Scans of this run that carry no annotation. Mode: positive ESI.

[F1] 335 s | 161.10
	119.0856[750]
	133.0649[9976]
	136.0463[1148]
	138.0343[1438]
	143.0856[300]
	161.0963[10000]

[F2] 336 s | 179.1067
	81.0700[784]
	91.0543[1731]
	93.0700[798]
	95.0855[1083]
	105.0700[1537]
	109.0648[762]
	109.1015[819]
	119.0857[6655]
	121.0649[3794]
	121.1011[876]
	123.0806[1594]
	133.0648[2185]
	133.1012[2396]
	137.0962[3523]
	151.1120[2360]
	161.0600[1002]
	161.0964[10000]
	179.1067[6206]

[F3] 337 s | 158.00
	78.9973[652]
	97.0077[4502]
	106.9921[3496]
	125.0027[10000]
	148.0187[329]

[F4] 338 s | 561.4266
	81.0701[73]
	93.0698[98]
	96.0808[86]
	136.1122[71]
	140.1061[188]
	153.1148[70]
	166.1225[75]
	246.2215[344]
	264.2325[1506]
	283.0304[69]
	321.2529[85]
	472.2140[68]
	508.3800[379]
	517.3347[69]
	525.4034[506]
	526.3909[611]
	543.4153[2050]
	561.4268[10000]

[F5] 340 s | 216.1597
	85.0650[468]
	88.1122[1129]
	170.1542[10000]
	181.1226[638]
	198.1490[8911]

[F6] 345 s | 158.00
	78.9972[624]
	97.0077[4409]
	106.9920[3625]
	125.0026[10000]
	148.0185[331]

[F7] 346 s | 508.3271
	79.0540[269]
	93.0698[442]
	110.0966[7065]
	123.0805[339]
	150.1293[317]
	161.0961[286]
	249.8161[294]
	416.3163[322]
	434.3284[1232]
	472.3063[1979]
	488.1943[359]
	490.3169[8169]
	508.3301[10000]

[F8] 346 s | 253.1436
	107.0858[2426]
	113.0597[5098]
	119.0857[1835]
	121.1011[2065]
	123.0806[4070]
	135.0809[1841]
	147.0807[1937]
	147.1171[2480]
	153.0912[2507]
	175.0757[2404]
	175.1117[3474]
	189.1274[3169]
	193.1226[3455]
	195.1017[6948]
	207.1383[3379]
	217.1225[1974]
	235.1328[4146]
	253.1434[10000]

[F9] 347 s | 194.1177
	107.0494[354]
	122.0965[1393]
	131.0856[338]
	133.1013[321]
	135.0442[5093]
	148.1120[1224]
	161.0840[252]
	176.1072[1884]
	194.1177[10000]

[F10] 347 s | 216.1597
	81.0701[369]
	93.0700[560]
	95.0856[384]
	97.0649[615]
	107.0857[659]
	111.1170[309]
	121.1013[348]
	135.1169[2615]
	141.0911[608]
	152.1436[2343]
	153.1276[1675]
	163.1119[568]
	170.1541[863]
	180.1386[446]
	181.1226[703]
	198.1490[10000]
	199.1331[372]

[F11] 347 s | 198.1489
	79.0545[1093]
	81.0701[1495]
	83.0857[793]
	93.0700[2354]
	95.0856[1440]
	97.0649[2036]
	100.0758[1158]
	107.0856[2930]
	109.1013[956]
	111.0805[933]
	111.1169[1104]
	114.0915[962]
	135.1169[7666]
	152.1435[7319]
	153.1275[3428]
	163.1120[810]
	170.1541[1945]
	198.1490[10000]

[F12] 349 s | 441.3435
	100.1122[2296]
	128.0707[1514]
	170.1540[4700]
	182.1542[2234]
	198.1490[10000]
	209.1651[2161]
	210.1491[9521]
	227.1756[1740]
	228.1592[1313]
	244.2020[2676]
	297.2532[1823]
	314.2795[2693]
	336.2278[1409]
	337.2121[2942]
	354.2384[1506]
	423.3339[1564]
	424.3173[5337]
	441.3435[8125]

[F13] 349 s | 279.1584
	109.0648[583]
	137.0598[2617]
	145.0861[614]
	161.0967[567]
	163.0756[839]
	175.1120[1696]
	177.0909[588]
	193.1223[1238]
	195.1013[714]
	201.1275[627]
	205.0856[673]
	219.1374[557]
	221.1165[1169]
	223.0967[787]
	233.1540[742]
	251.1647[515]
	261.1487[872]
	279.1582[10000]

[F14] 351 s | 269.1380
	109.0649[1595]
	121.1010[666]
	123.0804[1010]
	149.0968[634]
	163.0760[645]
	165.0911[854]
	167.0706[1604]
	177.0546[1216]
	191.1070[614]
	195.1381[1654]
	205.1227[1009]
	209.0808[837]
	209.1160[735]
	223.1328[829]
	227.0915[828]
	251.0910[818]
	251.1270[757]
	269.1375[10000]

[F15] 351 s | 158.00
	78.9973[656]
	97.0077[4500]
	106.9921[3748]
	125.0026[10000]
	148.0186[319]

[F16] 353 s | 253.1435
	107.0857[2944]
	109.0653[2800]
	119.0856[3337]
	121.1012[3540]
	123.0808[3586]
	133.1014[3162]
	135.0807[3296]
	147.1170[4954]
	149.0962[3257]
	175.1117[4219]
	177.0912[3367]
	189.1274[7427]
	193.0854[2791]
	193.1226[4795]
	207.1382[8862]
	217.1226[3569]
	235.1326[7334]
	253.1418[10000]

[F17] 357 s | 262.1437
	85.0650[10000]
	95.0857[485]
	121.1014[863]
	125.0963[744]
	127.0752[1649]
	149.0961[1555]
	167.1069[1842]
	177.0911[3740]
	178.0868[930]
	202.0853[511]
	209.1174[544]
	213.1123[2242]
	216.1012[549]
	227.1281[506]
	230.0810[556]
	244.0972[567]
	244.1356[878]
	262.1448[9360]

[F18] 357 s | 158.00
	78.9972[684]
	97.0077[4421]
	106.9920[3638]
	125.0026[10000]
	148.0186[337]

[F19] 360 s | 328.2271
	214.1593[2498]
	229.1828[10000]
	328.2273[9395]

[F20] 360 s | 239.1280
	109.0651[1105]
	111.0442[10000]
	111.0806[3044]
	113.0598[698]
	119.0857[767]
	121.1014[1587]
	123.0806[3381]
	133.1014[978]
	135.0807[616]
	137.0964[1078]
	161.0964[1317]
	165.0913[602]
	175.1120[1075]
	179.1068[1667]
	181.0861[1165]
	193.1226[1923]
	221.1176[1323]
	239.1265[1803]

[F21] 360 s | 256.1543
	109.0650[1038]
	111.0442[10000]
	111.0805[3762]
	113.0595[386]
	121.1013[1505]
	123.0804[555]
	147.1169[418]
	161.1328[960]
	171.1169[732]
	175.1122[369]
	179.1433[340]
	189.1274[1367]
	193.1225[2622]
	207.1384[1337]
	221.1174[1410]
	224.1649[330]
	225.1483[499]
	239.1281[4165]

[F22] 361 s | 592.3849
	122.0965[1006]
	140.1071[8320]
	574.3747[1033]
	592.3853[10000]

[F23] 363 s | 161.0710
	92.0496[3528]
	106.0653[366]
	118.0527[322]
	132.0683[467]
	133.0761[2161]
	138.0343[643]
	146.0475[197]
	161.0712[10000]

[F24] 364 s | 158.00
	78.9973[633]
	97.0077[4316]
	106.9921[3757]
	125.0026[10000]
	148.0186[323]

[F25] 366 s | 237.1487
	93.0700[415]
	99.0441[409]
	109.0649[484]
	121.0648[607]
	131.0856[428]
	135.0804[673]
	137.0599[536]
	137.0961[426]
	139.0753[418]
	159.1171[2832]
	161.0962[383]
	163.0755[954]
	173.1325[395]
	177.1276[997]
	179.1068[696]
	181.0861[1471]
	219.1382[1024]
	237.1486[10000]

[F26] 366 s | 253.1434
	107.0856[1248]
	113.0598[10000]
	121.1013[1522]
	123.0805[3167]
	125.0598[1516]
	133.1011[1047]
	135.0803[1018]
	137.0962[1207]
	147.0807[989]
	147.1169[1197]
	149.0962[1626]
	175.1120[1130]
	189.1276[2981]
	193.1223[906]
	207.1381[4775]
	217.1228[1174]
	235.1329[5332]
	253.1429[4053]

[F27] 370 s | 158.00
	78.9973[692]
	97.0078[4592]
	106.9921[3679]
	125.0027[10000]
	148.0186[334]

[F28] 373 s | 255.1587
	93.0700[2678]
	107.0856[2451]
	109.1014[4326]
	119.0856[2469]
	133.1014[4370]
	135.1172[1626]
	149.1326[1808]
	151.1118[3770]
	159.1171[7510]
	161.0964[2427]
	173.1328[3037]
	177.1276[4009]
	191.1434[3540]
	201.1276[1956]
	209.1540[5845]
	219.1384[5742]
	237.1492[1765]
	255.1573[10000]

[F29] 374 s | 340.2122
	79.0545[1592]
	81.0701[1181]
	91.0543[3076]
	93.0700[1874]
	105.0700[2031]
	107.0493[1389]
	117.0700[1932]
	119.0857[2068]
	129.0700[1412]
	131.0857[2522]
	133.1013[1254]
	143.0857[1365]
	145.1013[1510]
	286.1802[1951]
	304.1905[5083]
	317.1130[1218]
	322.2016[10000]
	340.2129[1210]

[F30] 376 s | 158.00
	78.9973[633]
	97.0077[4436]
	106.9921[3540]
	125.0027[10000]
	148.0186[306]

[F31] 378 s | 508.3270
	87.0442[305]
	89.0599[323]
	91.0542[189]
	93.0700[225]
	95.0853[231]
	105.0701[205]
	110.0966[4968]
	410.3065[189]
	416.3156[550]
	428.3154[669]
	434.3263[981]
	472.3071[1377]
	490.3175[5342]
	508.3292[10000]

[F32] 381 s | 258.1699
	111.0806[4963]
	113.0598[10000]
	121.1012[489]
	177.1278[1108]
	195.1383[1233]
	205.1223[892]
	223.1333[4324]
	241.1438[2900]
	258.1697[489]

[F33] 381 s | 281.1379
	109.0650[1124]
	111.0442[1215]
	119.0855[1342]
	121.1012[1161]
	123.0806[2422]
	135.0806[1187]
	157.1013[1119]
	161.0961[1456]
	175.1118[2072]
	189.1270[1165]
	193.1225[1582]
	203.1070[1755]
	217.1235[1715]
	221.1175[1588]
	235.1338[1331]
	249.1113[1707]
	263.1274[1918]
	281.1362[10000]

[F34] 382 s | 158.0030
	78.9973[654]
	97.0077[4460]
	106.9921[3438]
	125.0027[10000]
	148.0186[351]

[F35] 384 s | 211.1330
	81.0701[864]
	85.0650[2346]
	95.0855[941]
	107.0857[2367]
	109.0649[4722]
	109.1013[1311]
	113.0598[2478]
	119.0855[1603]
	123.0805[1647]
	123.1170[1851]
	133.1014[1025]
	135.0805[10000]
	137.0964[977]
	147.1170[2786]
	151.1120[7378]
	165.1281[1438]
	175.1119[2256]
	193.1225[3496]

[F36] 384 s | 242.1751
	81.0701[1346]
	95.0856[2952]
	105.0701[1415]
	111.0806[1908]
	112.0838[1295]
	113.0596[3708]
	114.0632[2678]
	121.1014[1447]
	123.0805[1742]
	133.1014[1421]
	137.1330[1532]
	161.1328[10000]
	171.1172[2678]
	179.1433[5581]
	189.1281[3584]
	207.1381[2874]
	225.1487[2451]
	242.1732[3018]

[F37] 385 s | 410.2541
	85.0649[308]
	115.0754[450]
	171.1176[320]
	177.0911[470]
	185.1334[304]
	189.1276[757]
	213.1277[1562]
	215.1432[656]
	217.1228[1040]
	231.1382[4631]
	241.1225[674]
	249.1484[350]
	259.1330[7129]
	263.1640[880]
	277.1435[841]
	291.1589[10000]
	378.2279[825]
	392.2437[2214]

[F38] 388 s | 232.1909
	88.0759[5615]
	95.0855[439]
	106.0864[10000]
	109.1014[1735]
	113.0598[446]
	119.0857[439]
	137.0962[1982]
	155.1069[2363]
	165.0912[2876]
	169.1227[1722]
	171.1381[3254]
	187.1122[465]
	189.1150[391]
	197.1169[739]
	201.1121[598]
	208.9559[649]
	215.1284[580]
	232.1911[832]

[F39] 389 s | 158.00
	78.9973[676]
	97.0077[4402]
	106.9921[3662]
	125.0027[10000]
	148.0186[319]

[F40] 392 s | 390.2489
	87.0441[4685]
	89.0597[2015]
	91.0543[10000]
	109.0650[363]
	131.0703[1486]
	133.0858[1351]
	169.0858[398]
	175.0966[764]
	177.1127[319]
	195.1217[401]
	373.2227[1240]

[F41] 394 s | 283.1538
	107.0857[5483]
	111.0805[3315]
	113.0599[6050]
	123.0806[3428]
	125.0963[6753]
	159.1170[2429]
	163.1118[2581]
	177.1275[2751]
	181.0863[10000]
	181.1225[4358]
	205.1229[4199]
	207.1024[2935]
	219.1384[2505]
	223.1330[9443]
	225.1126[5312]
	247.1336[2568]
	265.1429[7603]
	283.1530[6963]

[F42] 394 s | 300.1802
	107.0856[792]
	111.0807[473]
	113.0598[924]
	123.0802[512]
	125.0964[484]
	153.0917[482]
	155.1068[975]
	181.0861[2003]
	181.1223[932]
	195.1372[462]
	205.1227[684]
	207.1021[916]
	219.1392[439]
	223.1331[3853]
	225.1124[2520]
	247.1333[596]
	265.1435[3816]
	283.1539[10000]

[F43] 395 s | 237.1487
	93.0700[290]
	99.0442[302]
	109.0649[374]
	121.0649[450]
	123.0806[361]
	131.0857[354]
	133.1013[249]
	135.0806[450]
	137.0598[495]
	139.0755[311]
	159.1171[2389]
	161.0963[252]
	163.0755[746]
	173.1327[287]
	177.1277[740]
	181.0861[1373]
	219.1384[928]
	237.1487[10000]

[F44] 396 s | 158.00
	78.9973[619]
	97.0077[4504]
	106.9920[3564]
	125.0026[10000]
	148.0186[374]

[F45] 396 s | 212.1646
	81.0701[2729]
	83.0857[2776]
	93.0700[3088]
	95.0857[1210]
	97.0650[1493]
	107.0856[2205]
	109.1013[894]
	111.0806[1293]
	121.1013[1420]
	135.1169[1162]
	149.1328[6396]
	159.1169[2200]
	166.1592[7612]
	167.1432[1959]
	177.1280[1044]
	184.1698[1299]
	194.1539[777]
	212.1647[10000]

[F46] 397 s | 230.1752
	81.0701[431]
	83.0858[710]
	93.0702[408]
	107.0857[597]
	111.0807[361]
	121.1013[396]
	149.1327[1975]
	159.1175[338]
	166.1593[2316]
	167.1434[755]
	184.1701[702]
	194.1537[499]
	212.1648[10000]

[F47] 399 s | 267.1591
	93.0701[3629]
	109.1013[5616]
	111.0441[9467]
	119.0857[3776]
	121.1015[5497]
	123.0805[4042]
	145.1015[4239]
	161.1330[4125]
	163.1117[4242]
	173.0965[5847]
	189.1276[5702]
	191.1066[5725]
	207.1377[4659]
	209.1175[10000]
	221.1546[3523]
	231.1384[3751]
	249.1483[8756]
	267.1581[7951]

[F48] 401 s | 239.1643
	91.0543[653]
	93.0699[654]
	95.0856[688]
	105.0700[1335]
	107.0855[547]
	119.0857[1725]
	121.1012[1475]
	123.0805[738]
	133.1013[1360]
	137.0963[587]
	143.0859[663]
	161.0965[1398]
	161.1327[10000]
	179.1078[712]
	179.1432[4312]
	203.1433[1444]
	221.1540[1770]
	239.1644[618]

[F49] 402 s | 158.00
	78.9972[607]
	97.0077[4470]
	106.9921[3562]
	125.0027[10000]
	148.0186[362]

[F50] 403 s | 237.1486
	93.0700[1104]
	95.0492[1301]
	107.0856[1356]
	109.1012[1332]
	121.1013[1382]
	123.0805[1364]
	131.0856[2168]
	133.1012[3359]
	135.0806[1710]
	149.0964[1925]
	153.0546[1300]
	159.1170[1570]
	173.1326[1903]
	177.1276[3228]
	179.1070[1053]
	191.1432[10000]
	219.1385[2869]
	237.1489[6714]

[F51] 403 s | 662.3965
	87.0444[1366]
	89.0598[2080]
	103.0391[10000]
	117.0910[368]
	131.0705[735]
	133.0859[1696]
	147.0651[1113]
	191.0914[312]

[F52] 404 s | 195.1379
	85.0650[902]
	93.0700[1388]
	95.0856[450]
	105.0700[307]
	107.0856[1748]
	109.1013[1063]
	111.0805[1614]
	119.0857[1906]
	121.1013[8354]
	135.0807[381]
	135.1169[1278]
	137.0962[10000]
	149.1328[2388]
	153.0912[1309]
	153.1273[326]
	159.1172[821]
	177.1275[2969]
	195.1383[3381]

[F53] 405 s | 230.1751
	85.0651[300]
	107.0856[384]
	109.1013[636]
	111.0806[666]
	119.0857[715]
	121.1013[2859]
	135.1169[506]
	137.0962[3647]
	149.1326[2200]
	153.1277[348]
	159.1172[396]
	177.1276[3928]
	195.1382[10000]
	213.1486[1066]

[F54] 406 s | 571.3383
	94.0634[440]
	96.0790[389]
	105.0680[354]
	133.0627[471]
	133.0990[317]
	150.0892[744]
	150.1255[400]
	168.1021[332]
	178.1228[1071]
	196.1334[425]
	300.2323[326]
	318.2426[639]
	450.3006[514]
	468.3118[331]
	485.3382[366]
	509.3377[1024]
	527.3484[10000]
	571.3391[2389]

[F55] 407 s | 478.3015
	87.0443[8174]
	89.0599[3538]
	91.0544[10000]
	131.0703[2113]
	133.0861[3149]
	175.0972[1111]
	177.1128[631]
	219.1219[338]
	461.2746[839]
	478.3019[457]

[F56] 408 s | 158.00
	78.9972[577]
	97.0077[4419]
	106.9921[3564]
	125.0027[10000]
	148.0187[367]

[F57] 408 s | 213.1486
	83.0858[839]
	85.0650[705]
	93.0700[1050]
	95.0856[792]
	107.0856[1752]
	109.1013[3062]
	111.0806[1622]
	119.0857[1588]
	121.1013[5767]
	135.0806[1001]
	135.1170[1414]
	137.0963[10000]
	139.0756[591]
	149.1328[4360]
	153.1276[793]
	159.1171[818]
	177.1277[4399]
	195.1382[5190]

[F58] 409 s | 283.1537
	97.0650[3713]
	107.0857[1907]
	113.0599[1622]
	119.0857[1703]
	137.0965[1456]
	139.0755[10000]
	159.1170[2189]
	161.0964[1591]
	177.1277[2849]
	181.0861[1793]
	203.1434[4387]
	205.1226[4160]
	219.1381[2029]
	223.1333[3223]
	229.1222[1628]
	247.1334[2490]
	265.1437[2136]
	283.1533[2125]

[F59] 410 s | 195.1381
	85.0649[1083]
	93.0701[1826]
	95.0856[666]
	107.0857[2539]
	109.1013[1254]
	111.0807[1350]
	119.0857[2390]
	121.1013[9204]
	135.0806[833]
	135.1170[2489]
	136.0475[635]
	137.0963[10000]
	149.0968[632]
	149.1327[3254]
	153.0914[610]
	159.1171[1243]
	177.1277[5342]
	195.1384[4297]

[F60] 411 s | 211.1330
	105.0701[1848]
	107.0856[1665]
	109.0651[770]
	109.1013[1542]
	119.0857[1826]
	123.0806[1326]
	123.1169[2211]
	133.1013[1245]
	137.0962[828]
	147.1170[4329]
	151.0759[1268]
	151.1120[10000]
	153.0913[1342]
	157.1012[885]
	165.1278[1141]
	175.1119[3628]
	193.1226[3411]
	211.1310[1581]

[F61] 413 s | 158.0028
	78.9973[577]
	97.0077[4353]
	106.9920[3621]
	125.0026[10000]
	148.0186[329]

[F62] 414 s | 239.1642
	81.0702[1677]
	95.0857[1766]
	99.0441[3110]
	105.0700[4619]
	107.0856[9961]
	109.1014[1372]
	119.0857[2983]
	121.1013[1494]
	123.1169[1345]
	133.1012[4983]
	135.1169[6211]
	137.0963[1249]
	151.1119[1952]
	175.1483[10000]
	179.1065[1100]
	193.1589[6792]
	221.1539[2393]
	239.1633[1780]

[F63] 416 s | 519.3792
	111.0806[105]
	119.0853[150]
	123.0799[127]
	219.1542[104]
	246.2225[797]
	264.2325[1671]
	442.3321[743]
	496.5528[108]
	501.3681[1302]
	519.3798[10000]

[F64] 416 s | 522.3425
	81.0702[201]
	82.0654[162]
	91.0542[169]
	93.0700[315]
	110.0966[5400]
	150.1284[170]
	416.3167[761]
	434.3271[1589]
	486.3217[506]
	504.3326[2026]
	522.3432[10000]

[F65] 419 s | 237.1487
	81.0701[529]
	83.0494[1801]
	111.0442[10000]
	119.0857[1581]
	121.1013[1957]
	133.1014[917]
	137.0963[678]
	157.1015[494]
	159.1171[2039]
	161.0964[631]
	173.1327[512]
	177.0918[458]
	177.1277[1300]
	179.1069[1938]
	183.1172[491]
	201.1275[558]
	219.1383[1676]
	237.1488[876]

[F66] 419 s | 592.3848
	122.0965[641]
	140.1071[7222]
	532.3645[459]
	574.3748[1176]
	592.3854[10000]

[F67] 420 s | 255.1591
	81.0700[516]
	83.0493[1112]
	109.1015[690]
	111.0442[10000]
	119.0856[998]
	121.1013[1835]
	129.0547[579]
	133.1015[673]
	157.1015[548]
	159.1171[1355]
	173.1327[596]
	177.1276[649]
	179.1072[670]
	183.1172[608]
	209.1539[638]
	219.1385[1580]
	237.1491[694]
	255.1575[1959]

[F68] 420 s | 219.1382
	105.0700[1351]
	107.0853[1177]
	119.0855[1567]
	121.1012[1747]
	131.0857[1958]
	133.1014[1092]
	145.1018[1484]
	157.1013[1914]
	159.0809[1486]
	159.1170[7764]
	161.0965[1926]
	173.0959[1544]
	173.1325[2549]
	177.1277[1231]
	183.1174[1726]
	201.0915[1637]
	201.1286[1771]
	219.1382[10000]

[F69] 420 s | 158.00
	78.9973[632]
	97.0077[4534]
	106.9920[3757]
	125.0027[10000]
	148.0186[399]

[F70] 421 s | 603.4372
	96.0809[147]
	133.1015[137]
	140.1072[220]
	153.1148[247]
	246.2217[1187]
	262.2168[144]
	264.2321[2095]
	508.3808[367]
	526.3881[320]
	567.4167[948]
	585.4268[3210]
	603.4379[10000]

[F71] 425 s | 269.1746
	97.0649[3455]
	107.0856[5674]
	121.1015[2114]
	123.0805[1841]
	125.0599[2195]
	125.0962[3359]
	131.0853[1542]
	133.1015[1903]
	135.0805[1672]
	137.0962[1857]
	149.0966[2778]
	151.1118[1592]
	167.1069[8374]
	193.1221[3867]
	209.1535[2131]
	233.1538[2991]
	251.1643[10000]
	269.1750[3740]

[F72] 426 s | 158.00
	78.9973[698]
	97.0077[4297]
	106.9920[3601]
	125.0026[10000]
	148.0187[376]

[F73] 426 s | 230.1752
	85.0649[438]
	88.1122[1687]
	111.0441[555]
	115.0755[341]
	129.0546[341]
	170.1542[8237]
	198.1490[10000]
	230.1731[454]

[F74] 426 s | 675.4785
	156.1021[2115]
	461.3104[10000]
	657.4049[317]
	675.4816[8442]

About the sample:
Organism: Pseudo-nitzschia multiseries
MS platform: Q-Exactive
Study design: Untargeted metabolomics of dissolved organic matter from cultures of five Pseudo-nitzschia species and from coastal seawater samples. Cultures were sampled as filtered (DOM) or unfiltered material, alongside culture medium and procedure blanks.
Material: culture dissolved organic matter
Extract: filtered (DOM)
Data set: Pseudonitzschia Metabolomes
Tags: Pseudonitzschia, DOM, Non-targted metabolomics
